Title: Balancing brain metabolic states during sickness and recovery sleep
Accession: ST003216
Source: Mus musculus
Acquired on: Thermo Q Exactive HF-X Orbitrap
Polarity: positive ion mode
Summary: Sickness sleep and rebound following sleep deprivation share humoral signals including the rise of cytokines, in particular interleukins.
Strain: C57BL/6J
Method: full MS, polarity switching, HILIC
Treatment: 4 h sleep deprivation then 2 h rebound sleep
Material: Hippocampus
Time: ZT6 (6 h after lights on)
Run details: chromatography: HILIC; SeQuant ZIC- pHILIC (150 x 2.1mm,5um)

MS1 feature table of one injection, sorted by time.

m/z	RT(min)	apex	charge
145.0969	3.68	3.0e5	-
156.0764	3.68	2.9e5	-
141.0768	3.68	2.7e5	-
180.0321	3.70	5.6e5	-
245.1489	3.72	9.6e5	1
132.0652	3.76	1.0e6	-
114.0547	3.76	7.1e5	-
212.1004	3.78	4.5e5	-
123.0661	3.82	3.9e5	-
152.0815	3.82	3.1e5	-
140.0815	3.83	6.9e5	-
84.0554	3.83	6.3e5	-
122.0709	3.83	5.0e5	-
110.0710	3.83	4.4e5	-
137.0818	3.83	3.6e5	-
136.0865	3.83	2.9e5	-
171.1123	3.87	3.4e6	-
269.1005	3.89	3.6e6	-
67.0246	3.89	2.5e6	-
212.0997	3.91	4.6e5	-
212.1190	3.91	4.0e5	-
339.3439	3.91	2.7e5	-
139.0498	3.93	2.2e6	-
67.2753	3.93	4.2e5	-
136.0577	3.95	7.2e5	-
215.1636	3.95	5.8e5	-
67.2756	3.95	4.9e5	-
332.3299	3.95	3.6e5	-
194.0841	3.96	5.0e6	-
85.0758	3.96	1.2e6	-
212.0898	3.96	3.5e5	-
171.1487	3.96	3.3e5	-
141.0655	3.98	4.4e6	1
268.0703	3.98	1.7e6	-
119.0348	3.98	9.5e5	-
95.0601	3.98	5.5e5	-
213.0941	3.98	3.6e5	-
268.0625	3.98	3.1e5	-
450.0536	3.98	2.7e5	-
268.0872	4.00	1.0e6	-
168.0685	4.00	4.1e5	-
136.0566	4.00	4.1e5	-
257.1122	4.00	2.9e5	-
268.1377	4.02	3.9e6	1
268.1229	4.02	7.5e5	-
389.0906	4.02	4.7e5	-
332.1843	4.02	3.6e5	-
272.5973	4.02	3.2e5	-
196.0798	4.02	3.2e5	-
268.0896	4.04	1.8e6	-
136.0740	4.04	9.7e5	-
268.0777	4.04	8.8e5	-
136.0559	4.04	5.2e5	-
212.0886	4.04	4.9e5	-
383.2163	4.04	2.8e5	-
137.0585	4.06	2.2e6	1
119.0349	4.06	1.3e6	-
67.2753	4.06	8.1e5	-
290.0851	4.06	3.4e5	-
121.0856	4.06	3.1e5	-
67.0252	4.08	6.0e6	-
461.1796	4.08	7.8e5	1
280.1615	4.08	3.4e5	-
178.0711	4.08	3.4e5	-
312.1098	4.08	2.9e5	-
506.2343	4.08	2.7e5	-
272.0956	4.10	1.3e6	-
67.2756	4.10	8.5e5	-
195.0874	4.10	5.2e5	-
212.0695	4.10	4.3e5	-
542.1883	4.10	3.4e5	-
268.1119	4.11	5.0e6	-
294.0994	4.11	1.8e6	1
136.0583	4.11	1.1e6	-
543.1846	4.11	1.0e6	1
293.1031	4.11	4.5e5	-
281.1008	4.11	3.1e5	-
168.1226	4.11	2.8e5	-
268.1401	4.13	3.6e6	1
268.1149	4.13	2.3e6	-
372.0764	4.13	1.2e6	-
136.0747	4.13	1.1e6	-
268.1165	4.13	8.5e5	-
269.3838	4.13	4.9e5	-
212.1197	4.13	4.0e5	-
127.0751	4.13	3.6e5	-
266.8316	4.15	4.9e5	-
79.0210	4.15	4.5e5	-
212.1006	4.15	3.9e5	-
105.0333	4.15	3.0e5	-
320.2420	4.15	2.9e5	-
256.1648	4.15	2.8e5	-
172.2055	4.17	1.0e6	-
136.0493	4.17	8.9e5	-
98.0710	4.17	8.3e5	-
160.0614	4.17	3.4e5	-
208.1075	4.17	3.1e5	-
213.0940	4.17	2.7e5	-
118.0859	4.19	3.9e6	-
390.0868	4.19	1.2e6	-
136.0653	4.19	7.9e5	1
289.2476	4.19	3.3e5	-
236.1122	4.21	9.8e5	-
115.0751	4.21	5.5e5	-
371.0801	4.21	3.0e5	-
356.2864	4.21	2.9e5	-
114.0755	4.25	4.8e5	-
118.0495	4.26	3.5e5	-
114.0570	4.26	3.0e5	-
115.0692	4.28	2.8e6	-
67.0253	4.30	1.5e6	-
258.1691	4.30	6.5e5	-
372.0993	4.30	3.7e5	-
154.1070	4.32	1.6e6	-
101.0595	4.32	1.2e6	-
85.0758	4.32	1.1e6	-
212.0888	4.32	4.0e5	-
103.0863	4.32	2.9e5	-
104.0703	4.34	6.1e6	-
317.0986	4.34	4.5e6	1
115.0629	4.34	7.0e5	-
227.1243	4.34	2.9e5	-
119.0700	4.36	1.6e6	-
118.0859	4.38	3.8e6	-
123.1165	4.38	5.7e5	-
368.1361	4.38	4.0e5	-
325.1529	4.38	3.7e5	-
199.0361	4.40	6.0e5	-
206.1019	4.40	3.3e5	-
155.1063	4.40	3.3e5	-
331.2215	4.40	2.7e5	-
83.0489	4.41	2.7e6	-
411.1656	4.41	3.4e5	-
412.1620	4.43	1.5e6	1
210.1140	4.43	5.3e5	-
236.1168	4.43	5.0e5	-
137.0931	4.43	4.2e5	-
201.0923	4.43	2.8e5	-
212.0899	4.43	2.8e5	-
171.1124	4.45	4.0e6	-
254.1398	4.45	3.3e6	-
237.1133	4.45	2.4e6	1
253.1434	4.45	8.4e5	-
112.0866	4.47	1.1e6	-
101.0706	4.47	1.1e6	-
85.0758	4.47	7.9e5	-
122.0710	4.47	4.9e5	-
103.0863	4.47	3.9e5	-
111.0914	4.47	3.4e5	-
126.0659	4.47	3.3e5	-
115.0863	4.47	3.3e5	-
281.1455	4.47	2.9e5	-
136.0866	4.47	2.9e5	-
160.0964	4.49	2.5e6	-
259.0952	4.49	3.4e5	-
219.1028	4.49	3.4e5	-
241.2029	4.53	3.1e6	2
137.0668	4.53	6.2e5	-
281.1464	4.53	4.8e5	-
215.1079	4.53	4.1e5	-
383.2058	4.55	9.6e5	-
101.0705	4.55	8.3e5	-
250.0501	4.55	6.9e5	-
302.1248	4.55	6.5e5	-
447.1798	4.55	3.7e5	-
154.1102	4.56	2.8e5	-
303.1211	4.58	3.0e6	1
159.0624	4.58	2.3e6	-
120.0733	4.58	1.3e6	-
80.0492	4.58	1.2e6	-
139.0847	4.58	1.2e6	-
158.1172	4.58	8.9e5	-
319.0950	4.58	7.6e5	-
280.1430	4.60	5.4e6	-
171.1123	4.60	5.1e6	-
384.2022	4.60	3.5e6	1
423.1814	4.60	2.0e6	-
228.2316	4.60	1.8e6	-
82.0649	4.60	8.0e5	-
245.1183	4.60	7.8e5	-
262.1324	4.60	6.5e5	-
528.2609	4.60	4.9e5	-
451.2439	4.60	3.1e5	-
160.0964	4.62	4.0e6	1
137.0675	4.62	1.3e6	-
187.1072	4.62	4.9e5	-
111.0438	4.62	4.5e5	-
186.0928	4.62	3.2e5	-
155.1103	4.64	2.4e6	1
89.0595	4.64	8.4e5	-
112.0754	4.64	6.9e5	-
137.0717	4.64	3.2e5	-
263.1288	4.66	2.6e6	1
137.0837	4.66	1.0e6	-
424.2016	4.66	8.4e5	-
271.0915	4.66	3.0e5	-
424.1850	4.66	2.8e5	-
425.1980	4.68	1.5e6	-
297.1694	4.68	1.4e6	1
166.0719	4.68	1.3e6	-
